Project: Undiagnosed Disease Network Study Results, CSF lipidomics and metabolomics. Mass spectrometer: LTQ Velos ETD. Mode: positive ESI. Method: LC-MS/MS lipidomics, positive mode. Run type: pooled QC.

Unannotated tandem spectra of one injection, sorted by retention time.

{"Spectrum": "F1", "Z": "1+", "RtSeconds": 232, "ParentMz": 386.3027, "peaks": [[97.114, 24], [131.172, 27], [137.068, 34], [184.197, 29], [198.236, 47], [224.224, 36], [235.252, 31], [291.355, 36], [292.299, 28], [297.209, 23], [306.142, 24], [308.339, 54], [328.309, 191], [330.968, 39], [332.252, 58], [341.230, 38], [348.335, 65], [350.239, 999], [351.229, 110], [354.246, 300], [368.198, 236], [369.181, 482]]}

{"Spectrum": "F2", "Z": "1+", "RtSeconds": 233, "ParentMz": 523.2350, "peaks": [[101.981, 207], [103.061, 228], [186.115, 217], [210.112, 904], [226.106, 395], [277.217, 369], [301.863, 261], [320.262, 431], [334.045, 243], [334.238, 999], [335.240, 266], [336.253, 942], [340.971, 239], [344.373, 223], [407.700, 243], [433.159, 565], [443.229, 686], [465.182, 560], [491.353, 481], [505.364, 255]]}

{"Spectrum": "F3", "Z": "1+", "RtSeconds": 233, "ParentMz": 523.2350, "peaks": [[294.349, 66], [334.208, 56], [335.233, 44], [336.250, 40], [365.269, 42], [423.257, 43], [433.291, 37], [435.245, 42], [447.339, 206], [463.329, 186], [465.211, 999], [465.917, 43], [478.335, 39], [479.417, 88], [487.313, 98], [490.298, 57], [491.302, 101], [504.451, 86], [505.342, 446], [506.259, 225], [514.823, 41], [517.105, 37]]}

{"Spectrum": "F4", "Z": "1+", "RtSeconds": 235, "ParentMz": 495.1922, "peaks": [[195.038, 17], [313.143, 16], [369.208, 121], [383.168, 11], [439.155, 999], [439.795, 35], [476.370, 10], [477.368, 32]]}

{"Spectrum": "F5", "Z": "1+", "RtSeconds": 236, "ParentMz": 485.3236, "peaks": [[123.127, 28], [214.122, 30], [216.112, 12], [231.166, 34], [255.151, 24], [271.202, 999], [297.258, 46], [298.182, 136], [353.305, 61], [405.285, 225], [427.327, 32], [467.335, 21], [485.327, 536]]}

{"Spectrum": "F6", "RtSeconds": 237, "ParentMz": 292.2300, "peaks": [[142.141, 18], [151.192, 15], [154.127, 17], [156.065, 55], [159.183, 27], [163.150, 24], [168.191, 21], [170.096, 49], [173.184, 19], [180.172, 20], [184.214, 34], [191.203, 18], [194.206, 31], [196.228, 19], [208.199, 24], [215.219, 20], [222.261, 17], [229.260, 22], [239.174, 83], [257.207, 211], [274.264, 360], [275.211, 999]]}

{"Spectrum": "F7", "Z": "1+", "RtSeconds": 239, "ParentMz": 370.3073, "peaks": [[184.149, 20], [195.194, 18], [196.147, 28], [210.120, 11], [220.201, 16], [227.182, 23], [234.023, 14], [236.770, 13], [292.336, 27], [307.176, 13], [308.294, 15], [310.276, 63], [312.294, 56], [316.318, 17], [324.362, 15], [332.294, 82], [334.232, 999], [334.916, 102], [338.313, 47], [351.390, 14], [352.310, 110], [353.242, 99]]}

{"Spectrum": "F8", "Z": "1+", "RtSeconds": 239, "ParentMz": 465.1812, "peaks": [[331.178, 37], [369.354, 12], [377.157, 26], [387.238, 623], [408.182, 48], [409.169, 565], [433.176, 999], [447.339, 44]]}

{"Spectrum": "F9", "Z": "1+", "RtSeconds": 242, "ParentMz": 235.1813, "peaks": [[86.106, 999], [95.121, 11], [123.079, 25], [135.063, 21], [137.107, 29], [147.175, 12], [151.177, 15], [161.200, 17], [175.092, 23], [177.095, 12], [189.137, 12], [217.152, 350]]}

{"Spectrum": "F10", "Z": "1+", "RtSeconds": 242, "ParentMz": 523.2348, "peaks": [[250.313, 429], [277.218, 540], [334.237, 558], [336.252, 594], [433.158, 999], [463.172, 521], [504.350, 800]]}

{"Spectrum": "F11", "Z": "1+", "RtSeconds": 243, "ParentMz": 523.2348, "peaks": [[249.191, 46], [279.155, 32], [295.194, 34], [318.251, 30], [334.153, 43], [335.192, 34], [350.148, 58], [363.997, 36], [447.350, 225], [463.196, 123], [464.260, 41], [465.227, 999], [477.272, 40], [479.401, 51], [487.456, 83], [488.389, 33], [490.199, 33], [491.381, 55], [504.408, 121], [505.385, 419], [506.275, 241], [514.892, 35]]}

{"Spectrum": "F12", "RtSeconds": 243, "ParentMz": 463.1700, "peaks": [[147.118, 15], [177.032, 12], [275.009, 137], [351.041, 220], [407.104, 999], [463.167, 310]]}

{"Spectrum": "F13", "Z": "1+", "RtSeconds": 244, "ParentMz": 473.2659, "peaks": [[97.985, 65], [102.091, 999], [103.095, 255], [121.065, 224], [123.117, 247], [124.121, 84], [133.086, 543], [147.081, 77], [152.025, 66], [169.827, 64], [177.112, 81], [227.977, 67], [247.206, 141], [291.231, 156], [304.202, 75], [325.241, 66], [334.215, 65], [336.249, 78], [366.126, 77], [371.214, 96], [372.222, 337], [409.177, 560]]}

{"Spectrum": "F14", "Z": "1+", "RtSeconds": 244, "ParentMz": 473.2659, "peaks": [[102.127, 18], [303.168, 28], [313.309, 27], [360.318, 24], [372.379, 65], [385.308, 19], [388.241, 24], [409.418, 29], [413.284, 29], [415.414, 26], [425.388, 196], [427.465, 50], [428.324, 26], [438.372, 22], [454.403, 42], [455.299, 132], [456.356, 81], [461.758, 43], [464.926, 21], [467.441, 999], [468.108, 41], [473.269, 432]]}

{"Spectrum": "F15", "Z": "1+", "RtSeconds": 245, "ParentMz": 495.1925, "peaks": [[195.061, 19], [313.141, 14], [369.223, 120], [439.168, 999], [439.781, 33], [477.447, 18]]}

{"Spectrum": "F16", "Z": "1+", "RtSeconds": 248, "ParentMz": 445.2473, "peaks": [[230.194, 65], [285.223, 31], [294.246, 43], [295.284, 39], [297.068, 32], [305.142, 31], [313.113, 36], [354.242, 70], [355.263, 273], [357.179, 53], [385.141, 86], [387.000, 68], [388.969, 39], [403.285, 30], [409.354, 46], [410.246, 81], [413.450, 71], [417.401, 39], [427.234, 719], [428.276, 999], [429.189, 127], [436.852, 35]]}

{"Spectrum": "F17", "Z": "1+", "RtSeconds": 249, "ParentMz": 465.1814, "peaks": [[331.152, 35], [377.108, 24], [387.186, 647], [407.188, 11], [408.269, 66], [409.120, 536], [433.140, 999], [447.340, 13]]}

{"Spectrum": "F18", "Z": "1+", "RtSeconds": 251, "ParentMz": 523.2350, "peaks": [[221.044, 21], [277.127, 22], [292.212, 20], [294.218, 45], [320.377, 25], [335.358, 24], [336.139, 23], [350.293, 31], [379.219, 21], [387.303, 19], [421.367, 22], [447.304, 162], [463.295, 100], [465.199, 999], [478.345, 19], [487.360, 64], [491.386, 31], [504.340, 73], [505.264, 245], [506.398, 57], [515.010, 28], [517.490, 47]]}

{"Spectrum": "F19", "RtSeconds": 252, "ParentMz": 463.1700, "peaks": [[147.118, 13], [177.032, 11], [275.009, 122], [351.041, 210], [407.104, 999], [463.167, 271]]}

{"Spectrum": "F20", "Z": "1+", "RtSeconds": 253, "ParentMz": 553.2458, "peaks": [[296.292, 15], [335.336, 12], [365.315, 16], [423.314, 13], [437.427, 12], [463.321, 78], [465.285, 35], [466.270, 25], [477.417, 33], [479.507, 18], [493.381, 31], [494.256, 31], [495.258, 999], [495.996, 15], [496.959, 14], [517.234, 28], [521.526, 14], [534.429, 35], [535.401, 77], [536.418, 15], [545.048, 29], [547.794, 24]]}

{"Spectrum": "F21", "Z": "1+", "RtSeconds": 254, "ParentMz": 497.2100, "peaks": [[197.066, 127], [245.133, 12], [301.146, 23], [370.260, 11], [371.297, 20], [401.259, 423], [409.277, 13], [419.230, 999], [439.246, 22], [440.179, 76], [441.169, 102], [447.187, 216], [454.962, 19], [465.207, 545], [479.227, 268]]}

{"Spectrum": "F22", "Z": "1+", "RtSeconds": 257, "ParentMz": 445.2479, "peaks": [[253.149, 166], [294.262, 355], [295.314, 233], [297.290, 119], [313.188, 181], [331.255, 169], [333.400, 140], [354.271, 584], [355.346, 999], [359.831, 170], [371.305, 142], [376.269, 108], [381.337, 164], [385.134, 427], [387.403, 186], [409.387, 109], [411.214, 133], [413.392, 324], [426.224, 226], [427.302, 926], [428.330, 939], [429.141, 721]]}

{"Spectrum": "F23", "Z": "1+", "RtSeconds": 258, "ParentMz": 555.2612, "peaks": [[425.379, 11], [465.383, 198], [479.455, 24], [495.371, 43], [496.398, 64], [497.267, 999], [498.005, 13], [513.349, 41], [519.519, 15], [523.553, 31], [536.317, 19], [537.353, 46], [538.449, 17]]}

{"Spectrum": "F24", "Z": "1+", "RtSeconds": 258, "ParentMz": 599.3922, "peaks": [[102.092, 320], [123.117, 57], [128.108, 17], [159.066, 10], [166.160, 15], [176.092, 6], [184.171, 83], [202.108, 22], [216.124, 395], [242.140, 18], [298.203, 132], [302.198, 87], [324.219, 7], [385.272, 144], [416.230, 63], [424.307, 8], [467.351, 36], [499.304, 26], [538.340, 11], [599.393, 999]]}

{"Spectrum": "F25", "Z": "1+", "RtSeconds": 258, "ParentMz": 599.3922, "peaks": [[159.049, 72], [166.197, 47], [184.186, 193], [202.152, 25], [216.128, 999], [242.157, 31], [284.286, 19], [298.218, 958], [302.213, 404], [345.319, 16], [385.291, 713], [411.363, 14], [416.248, 482], [424.333, 53], [459.362, 18], [467.367, 987], [468.148, 31], [499.351, 176], [538.412, 76], [539.338, 17], [541.407, 17], [581.438, 58]]}

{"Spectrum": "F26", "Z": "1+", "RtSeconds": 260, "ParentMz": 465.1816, "peaks": [[331.173, 44], [377.128, 22], [387.193, 642], [407.186, 19], [408.241, 89], [409.127, 522], [409.764, 17], [433.189, 999], [434.020, 12]]}

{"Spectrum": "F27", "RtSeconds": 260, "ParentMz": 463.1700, "peaks": [[147.118, 11], [275.009, 106], [351.041, 217], [407.104, 999], [463.167, 229]]}

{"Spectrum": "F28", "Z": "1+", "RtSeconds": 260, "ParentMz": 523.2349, "peaks": [[294.089, 18], [334.321, 26], [347.266, 12], [446.486, 12], [447.439, 158], [463.189, 94], [464.135, 18], [465.187, 999], [466.817, 20], [487.481, 17], [491.280, 31], [504.262, 35], [505.397, 87], [506.334, 18]]}

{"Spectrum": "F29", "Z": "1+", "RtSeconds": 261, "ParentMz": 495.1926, "peaks": [[127.016, 73], [147.118, 17], [165.032, 42], [175.017, 19], [179.048, 79], [181.027, 251], [189.032, 19], [195.043, 454], [209.058, 60], [227.048, 48], [239.048, 16], [245.095, 38], [257.058, 25], [283.111, 140], [295.111, 14], [313.121, 425], [329.117, 16], [339.174, 17], [369.185, 725], [383.067, 69], [439.130, 999], [495.193, 693]]}

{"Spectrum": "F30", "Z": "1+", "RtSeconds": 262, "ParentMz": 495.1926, "peaks": [[195.055, 18], [313.176, 14], [369.221, 107], [439.155, 999], [439.815, 36]]}

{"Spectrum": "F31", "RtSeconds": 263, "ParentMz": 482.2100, "peaks": [[294.281, 33], [295.367, 22], [440.161, 30], [463.296, 20], [465.232, 999], [466.139, 11], [473.274, 11]]}

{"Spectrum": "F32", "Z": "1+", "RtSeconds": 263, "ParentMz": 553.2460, "peaks": [[379.102, 11], [463.472, 15], [465.208, 56], [466.302, 26], [477.354, 14], [493.382, 39], [495.176, 999], [495.955, 15], [517.365, 15], [534.394, 20], [535.495, 40], [544.920, 40]]}

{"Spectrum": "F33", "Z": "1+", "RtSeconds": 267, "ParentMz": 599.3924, "peaks": [[159.031, 33], [184.134, 352], [202.079, 28], [216.091, 490], [242.063, 14], [298.172, 769], [299.267, 8], [302.159, 197], [367.308, 11], [385.251, 362], [411.331, 10], [416.227, 152], [424.373, 16], [459.344, 42], [467.351, 332], [468.400, 17], [499.290, 453], [500.364, 26], [538.401, 17], [539.307, 8], [581.503, 19], [599.390, 999]]}

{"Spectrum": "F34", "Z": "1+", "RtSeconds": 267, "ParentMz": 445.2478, "peaks": [[171.157, 99], [184.177, 131], [223.015, 106], [258.246, 94], [295.120, 253], [325.278, 103], [329.198, 111], [341.135, 144], [355.212, 132], [356.188, 92], [360.357, 120], [381.260, 116], [385.302, 226], [399.308, 124], [409.103, 193], [410.289, 120], [413.097, 238], [426.347, 193], [427.263, 999], [428.299, 742], [429.179, 480], [436.811, 94]]}

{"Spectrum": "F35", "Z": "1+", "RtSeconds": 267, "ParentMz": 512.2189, "peaks": [[292.291, 13], [422.409, 11], [435.458, 29], [436.391, 75], [452.331, 27], [453.466, 21], [454.410, 80], [466.102, 37], [467.195, 134], [469.861, 28], [476.306, 19], [477.321, 11], [493.216, 13], [495.143, 999], [495.906, 21], [506.318, 10]]}

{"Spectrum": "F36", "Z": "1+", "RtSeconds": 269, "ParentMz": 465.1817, "peaks": [[331.136, 39], [369.268, 10], [377.085, 21], [387.162, 634], [387.789, 20], [408.331, 32], [409.117, 351], [433.102, 999], [434.023, 12], [447.187, 15]]}

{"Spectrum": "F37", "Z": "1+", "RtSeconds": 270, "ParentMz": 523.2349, "peaks": [[226.226, 44], [395.281, 38], [397.301, 29], [407.362, 36], [433.256, 35], [441.238, 29], [447.506, 148], [463.192, 146], [464.092, 55], [465.148, 999], [465.818, 75], [467.194, 63], [470.058, 47], [470.682, 47], [487.326, 137], [491.486, 50], [493.114, 31], [495.466, 38], [504.396, 96], [505.285, 216], [506.569, 36], [516.897, 59]]}

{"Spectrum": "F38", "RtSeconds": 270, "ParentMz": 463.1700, "peaks": [[147.117, 14], [177.032, 10], [275.009, 129], [351.041, 214], [407.104, 999], [463.167, 410]]}

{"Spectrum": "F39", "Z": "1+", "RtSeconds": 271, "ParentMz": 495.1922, "peaks": [[195.059, 20], [313.140, 17], [369.188, 128], [383.060, 12], [439.131, 999], [439.854, 38]]}

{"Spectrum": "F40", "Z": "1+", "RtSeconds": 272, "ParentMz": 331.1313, "peaks": [[101.127, 23], [175.017, 356], [181.030, 40], [227.027, 49], [231.060, 254], [271.164, 6], [275.056, 525], [283.082, 9], [294.362, 6], [295.204, 8], [301.228, 12], [312.316, 12], [313.200, 37], [314.312, 7], [331.134, 999]]}

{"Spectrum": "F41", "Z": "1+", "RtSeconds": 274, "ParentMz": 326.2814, "peaks": [[116.095, 34], [170.219, 45], [182.189, 33], [183.210, 135], [214.230, 34], [222.163, 39], [250.990, 32], [262.135, 35], [266.259, 63], [268.150, 44], [269.125, 36], [273.174, 36], [278.271, 37], [280.323, 80], [281.303, 34], [283.293, 125], [290.193, 280], [291.248, 135], [294.202, 143], [306.259, 36], [308.189, 999], [309.254, 721]]}

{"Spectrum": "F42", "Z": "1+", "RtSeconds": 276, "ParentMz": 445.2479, "peaks": [[138.093, 170], [168.006, 114], [237.210, 203], [277.268, 165], [285.242, 86], [294.107, 156], [319.310, 148], [323.321, 98], [333.233, 209], [355.376, 262], [357.167, 138], [377.089, 96], [387.338, 288], [389.009, 109], [408.183, 204], [409.711, 122], [413.404, 374], [426.268, 171], [427.269, 669], [428.267, 999], [429.157, 510], [430.345, 136]]}

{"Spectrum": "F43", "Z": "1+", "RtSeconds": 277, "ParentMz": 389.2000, "peaks": [[101.059, 14], [175.016, 92], [176.020, 67], [177.020, 57], [229.050, 13], [231.079, 32], [232.083, 36], [233.085, 44], [275.067, 14], [276.073, 44], [277.074, 78], [331.131, 38], [332.135, 257], [333.137, 999], [353.251, 126], [389.199, 94]]}

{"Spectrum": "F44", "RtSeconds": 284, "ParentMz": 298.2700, "peaks": [[83.105, 16], [111.127, 29], [125.071, 29], [139.133, 23], [153.165, 18], [157.087, 15], [165.166, 32], [167.190, 15], [171.179, 19], [179.163, 34], [183.176, 19], [185.179, 30], [193.125, 17], [197.152, 30], [199.228, 19], [211.149, 27], [221.222, 14], [225.185, 24], [245.245, 156], [263.233, 476], [280.283, 562], [281.222, 999]]}

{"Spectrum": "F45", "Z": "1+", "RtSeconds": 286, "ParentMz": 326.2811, "peaks": [[116.102, 42], [156.174, 45], [157.193, 36], [183.109, 45], [192.155, 76], [200.151, 53], [228.028, 37], [244.271, 31], [263.230, 34], [265.226, 32], [266.179, 80], [267.171, 81], [268.204, 97], [280.189, 152], [282.298, 38], [283.334, 115], [290.186, 743], [291.338, 130], [292.341, 27], [294.249, 290], [308.235, 999], [309.222, 667]]}

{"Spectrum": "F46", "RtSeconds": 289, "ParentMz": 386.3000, "peaks": [[110.005, 37], [123.876, 34], [156.083, 32], [272.081, 44], [278.151, 46], [294.241, 56], [314.215, 34], [326.183, 83], [327.128, 52], [331.051, 43], [332.226, 124], [340.023, 54], [341.203, 59], [342.309, 37], [350.219, 689], [351.291, 106], [353.270, 46], [354.271, 100], [356.023, 43], [368.266, 395], [369.174, 999], [377.718, 35]]}

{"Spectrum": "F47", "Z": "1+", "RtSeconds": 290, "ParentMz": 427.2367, "peaks": [[185.122, 172], [203.115, 104], [238.067, 67], [269.206, 232], [280.205, 66], [281.241, 83], [295.185, 102], [297.248, 311], [315.207, 577], [325.158, 79], [337.263, 82], [339.255, 114], [349.221, 65], [353.303, 73], [366.251, 72], [367.243, 441], [369.222, 121], [381.364, 171], [391.357, 214], [395.317, 138], [409.311, 999], [410.357, 439]]}

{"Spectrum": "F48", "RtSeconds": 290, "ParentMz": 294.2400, "peaks": [[135.152, 11], [154.168, 17], [156.115, 13], [161.154, 12], [163.130, 11], [167.191, 13], [168.155, 23], [170.123, 27], [175.134, 14], [179.169, 22], [184.113, 43], [196.126, 25], [198.231, 15], [224.281, 16], [231.220, 16], [241.168, 44], [258.273, 10], [259.207, 138], [276.275, 299], [277.225, 999]]}

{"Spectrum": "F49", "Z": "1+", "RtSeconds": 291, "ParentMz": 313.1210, "peaks": [[83.069, 563], [169.127, 67], [170.202, 153], [171.197, 85], [175.105, 231], [186.162, 101], [187.196, 63], [225.198, 49], [227.162, 70], [231.165, 49], [253.129, 81], [255.190, 34], [257.063, 976], [267.109, 91], [268.177, 44], [271.243, 64], [277.311, 99], [278.208, 51], [283.218, 36], [294.265, 244], [295.227, 999], [296.242, 490]]}

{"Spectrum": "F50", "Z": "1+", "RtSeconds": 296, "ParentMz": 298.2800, "peaks": [[111.148, 32], [125.131, 28], [139.111, 21], [153.160, 17], [157.143, 14], [165.189, 24], [167.136, 13], [169.203, 14], [171.150, 20], [179.201, 29], [183.174, 19], [185.191, 24], [193.202, 15], [197.206, 30], [199.176, 18], [207.177, 18], [211.199, 30], [225.180, 21], [245.266, 129], [263.258, 463], [280.307, 347], [281.265, 999]]}

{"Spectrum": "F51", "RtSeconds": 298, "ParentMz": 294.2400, "peaks": [[137.091, 13], [153.136, 11], [154.140, 24], [156.132, 18], [161.185, 22], [168.167, 43], [170.168, 51], [175.184, 27], [179.188, 26], [182.212, 12], [184.184, 21], [193.168, 14], [196.212, 65], [198.184, 11], [210.216, 16], [217.238, 17], [231.269, 26], [241.236, 73], [258.261, 16], [259.242, 240], [276.294, 426], [277.233, 999]]}

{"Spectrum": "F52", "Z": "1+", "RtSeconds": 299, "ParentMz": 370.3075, "peaks": [[126.839, 30], [143.976, 27], [211.041, 35], [246.929, 28], [270.208, 57], [277.214, 29], [294.242, 68], [301.322, 28], [314.124, 65], [316.202, 45], [327.182, 26], [332.221, 100], [334.237, 999], [338.282, 37]]}

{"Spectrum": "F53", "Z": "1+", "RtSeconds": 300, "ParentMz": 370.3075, "peaks": [[210.139, 46], [227.116, 41], [230.047, 33], [270.194, 98], [280.237, 36], [282.268, 39], [294.240, 77], [296.169, 65], [307.272, 44], [311.339, 73], [312.384, 145], [313.371, 174], [314.217, 265], [324.340, 114], [326.281, 35], [328.175, 55], [332.279, 71], [334.250, 999], [335.183, 83], [338.332, 410], [352.251, 492], [353.202, 459]]}

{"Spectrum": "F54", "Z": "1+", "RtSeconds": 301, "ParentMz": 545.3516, "peaks": [[357.218, 152], [386.752, 137], [413.212, 169], [415.234, 146], [423.450, 122], [451.398, 134], [455.406, 396], [468.456, 187], [469.487, 318], [478.557, 123], [485.279, 511], [486.497, 306], [487.345, 681], [488.364, 317], [489.199, 999], [501.253, 168], [509.299, 283], [510.341, 153], [512.433, 343], [513.414, 441], [527.258, 940], [528.387, 494]]}

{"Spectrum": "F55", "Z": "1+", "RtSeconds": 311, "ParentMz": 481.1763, "peaks": [[113.000, 11], [151.016, 15], [165.032, 46], [175.016, 10], [181.027, 188], [189.032, 96], [195.043, 271], [231.079, 11], [245.095, 255], [283.111, 21], [301.158, 12], [313.121, 64], [369.052, 117], [369.184, 72], [425.115, 999], [481.177, 304]]}

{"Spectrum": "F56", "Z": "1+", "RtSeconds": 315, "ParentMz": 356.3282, "peaks": [[96.979, 69], [99.044, 95], [104.119, 67], [120.893, 74], [133.014, 65], [151.111, 88], [240.843, 63], [263.034, 72], [286.137, 69], [318.241, 999], [319.101, 72], [320.278, 241], [337.680, 67]]}

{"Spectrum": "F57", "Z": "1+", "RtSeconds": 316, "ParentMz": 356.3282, "peaks": [[123.092, 93], [181.067, 97], [209.176, 67], [224.057, 48], [227.067, 59], [278.264, 57], [283.165, 60], [296.265, 187], [297.175, 120], [303.359, 49], [310.264, 122], [311.217, 69], [313.303, 77], [315.132, 81], [318.233, 695], [320.236, 378], [321.201, 77], [324.260, 130], [327.175, 57], [338.167, 597], [339.180, 999], [340.204, 103]]}

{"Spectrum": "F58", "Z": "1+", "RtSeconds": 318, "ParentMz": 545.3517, "peaks": [[245.066, 105], [300.175, 102], [311.170, 78], [331.292, 117], [357.183, 79], [409.384, 78], [419.166, 275], [455.374, 165], [469.130, 77], [471.221, 122], [485.238, 185], [487.414, 182], [489.207, 105], [501.174, 76], [507.333, 107], [512.607, 93], [513.281, 172], [519.186, 87], [527.409, 400], [528.320, 137], [534.382, 102], [536.453, 999]]}

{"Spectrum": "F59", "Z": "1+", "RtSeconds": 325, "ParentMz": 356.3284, "peaks": [[153.131, 43], [168.883, 45], [186.103, 49], [225.108, 69], [227.168, 67], [267.246, 46], [271.339, 48], [280.943, 45], [283.171, 118], [295.215, 54], [296.306, 301], [297.110, 144], [300.149, 57], [310.265, 58], [311.193, 63], [312.209, 77], [318.215, 999], [319.259, 165], [320.262, 268], [321.205, 144], [338.273, 386], [339.277, 494]]}

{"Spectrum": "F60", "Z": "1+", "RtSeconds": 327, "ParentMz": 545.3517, "peaks": [[169.017, 157], [272.314, 426], [273.249, 298], [297.159, 240], [312.130, 104], [381.196, 225], [391.196, 117], [425.104, 185], [430.198, 103], [459.227, 186], [460.268, 134], [468.348, 142], [469.175, 110], [485.209, 259], [509.360, 112], [510.446, 261], [513.306, 277], [519.036, 163], [527.340, 999], [528.426, 372], [536.878, 258], [539.364, 116]]}

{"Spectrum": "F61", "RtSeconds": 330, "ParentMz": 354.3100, "peaks": [[103.066, 13], [175.162, 10], [238.282, 11], [252.804, 12], [264.311, 13], [266.327, 24], [280.016, 12], [294.183, 74], [295.265, 36], [296.248, 59], [297.159, 15], [300.076, 15], [308.264, 24], [312.342, 23], [316.313, 31], [318.229, 999], [319.242, 58], [322.232, 25], [336.243, 174], [337.317, 101]]}

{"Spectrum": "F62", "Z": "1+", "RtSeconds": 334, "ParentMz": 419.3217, "peaks": [[95.086, 14], [133.085, 47], [134.091, 33], [135.100, 10], [136.107, 15], [149.080, 22], [150.086, 26], [162.111, 218], [163.117, 467], [190.084, 53], [190.107, 19], [191.090, 862], [191.112, 27], [192.096, 999], [208.117, 27], [209.123, 679], [211.207, 12], [372.311, 42], [373.317, 80]]}

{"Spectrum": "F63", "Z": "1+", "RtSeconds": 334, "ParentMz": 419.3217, "peaks": [[133.118, 10], [162.166, 32], [163.155, 59], [190.193, 26], [191.145, 153], [192.157, 135], [209.131, 999], [372.353, 77], [373.319, 105], [399.351, 16], [400.341, 188], [401.331, 281], [402.298, 16]]}
